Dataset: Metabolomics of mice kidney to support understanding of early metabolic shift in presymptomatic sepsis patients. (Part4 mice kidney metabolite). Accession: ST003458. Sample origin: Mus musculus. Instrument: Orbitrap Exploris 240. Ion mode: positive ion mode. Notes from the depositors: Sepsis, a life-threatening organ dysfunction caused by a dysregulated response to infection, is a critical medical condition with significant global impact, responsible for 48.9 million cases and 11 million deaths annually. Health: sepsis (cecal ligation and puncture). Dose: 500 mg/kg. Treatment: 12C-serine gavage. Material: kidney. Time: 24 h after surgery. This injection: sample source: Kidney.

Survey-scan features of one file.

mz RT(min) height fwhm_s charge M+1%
749.453 9.26 5.8e5 7 - -
95.085 9.26 5.2e5 4 - -
790.923 9.26 5.1e5 14 - -
749.087 9.26 5.0e5 12 - -
203.086 9.26 4.8e5 10 - -
837.504 9.26 4.7e5 18 - -
750.399 9.26 4.3e5 8 - -
886.729 9.26 4.3e5 6 - -
783.870 9.26 4.2e5 10 - -
749.929 9.26 4.0e5 7 - -
109.101 9.26 3.9e5 5 - -
889.974 9.26 3.9e5 8 - -
323.200 9.26 3.7e5 3 - -
746.405 9.28 2.2e6 10 - -
709.386 9.28 2.2e6 10 1 41
789.203 9.28 1.3e6 7 - -
746.299 9.28 1.1e6 6 - -
835.687 9.28 9.9e5 7 - -
834.040 9.28 9.7e5 8 - -
712.031 9.28 8.0e5 5 - -
887.666 9.28 7.9e5 8 - -
791.033 9.28 7.8e5 12 - -
711.882 9.28 7.8e5 12 - -
833.981 9.28 7.7e5 8 - -
789.482 9.28 7.5e5 7 - -
887.789 9.28 7.0e5 9 - -
835.804 9.28 6.4e5 4 1 43
745.665 9.28 5.6e5 5 - -
675.367 9.28 5.4e5 7 - -
792.589 9.28 5.0e5 12 - -
310.238 9.28 4.8e5 3 - -
837.211 9.28 4.8e5 4 - -
749.716 9.28 4.7e5 7 - -
834.747 9.28 4.5e5 11 - -
745.617 9.28 4.3e5 11 - -
836.921 9.28 3.9e5 8 - -
710.283 9.29 1.2e6 5 - -
675.606 9.29 1.1e6 11 - -
268.227 9.29 1.0e6 3 - -
191.179 9.29 8.9e5 3 - -
710.534 9.29 8.1e5 11 - -
750.612 9.29 7.0e5 7 - -
789.370 9.29 6.3e5 8 - -
887.855 9.29 5.5e5 5 - -
837.565 9.29 4.7e5 14 - -
889.788 9.29 4.4e5 8 - -
945.108 9.29 4.4e5 13 - -
887.292 9.29 3.7e5 14 - -
233.190 9.29 3.2e5 3 - -
750.295 9.29 3.1e5 3 - -
709.486 9.30 1.5e6 10 - -
837.446 9.30 6.1e5 8 - -
749.611 9.30 5.7e5 8 - -
791.200 9.30 4.9e5 3 - -
711.782 9.30 4.4e5 3 - -
787.206 9.30 4.3e5 3 - -
838.681 9.30 3.9e5 8 - -
792.087 9.30 2.8e5 4 - -
373.306 9.32 5.6e5 4 - -
531.258 9.33 6.7e5 3 - -
710.584 9.33 3.5e5 7 - -
709.636 9.33 3.1e5 7 - -
711.434 9.33 2.6e5 6 - -
429.319 9.34 6.0e5 4 - -
749.189 9.34 2.9e5 4 - -
387.274 9.36 5.0e5 9 - -
542.324 9.37 4.2e5 3 - -
247.227 9.38 5.4e5 5 - -
793.595 9.38 2.6e5 23 - -
548.347 9.41 1.6e6 4 1 26
546.283 9.41 2.7e5 3 - -
422.312 9.42 1.8e6 4 1 22
405.285 9.42 7.6e5 5 - -
739.607 9.42 6.5e5 7 1 48
344.226 9.42 3.9e5 9 - -
267.268 9.42 3.6e5 11 - -
271.190 9.43 3.6e5 5 - -
397.272 9.44 1.9e6 10 1 23
402.338 9.44 3.1e5 9 - -
371.327 9.46 1.2e6 4 1 23
697.432 9.46 3.9e5 5 2 89
518.324 9.46 3.8e5 8 - -
393.310 9.46 2.8e5 3 - -
592.373 9.47 1.4e6 4 1 33
390.358 9.47 7.5e5 8 1 21
675.921 9.47 4.8e5 5 - -
653.406 9.48 8.4e5 5 2 73
631.393 9.49 1.0e6 6 2 71
615.456 9.49 3.0e5 16 2 60
609.380 9.50 1.3e6 7 2 78
587.367 9.53 1.6e6 8 2 70
556.442 9.53 1.5e6 4 1 36
636.399 9.53 1.1e6 4 1 33
258.243 9.53 9.0e5 6 1 18
565.354 9.54 2.1e6 8 2 64
572.437 9.54 2.9e5 3 - -
616.462 9.54 2.9e5 5 - -
403.233 9.55 2.1e6 4 1 23
543.340 9.55 1.9e6 9 2 67
107.070 9.55 1.1e6 4 - -
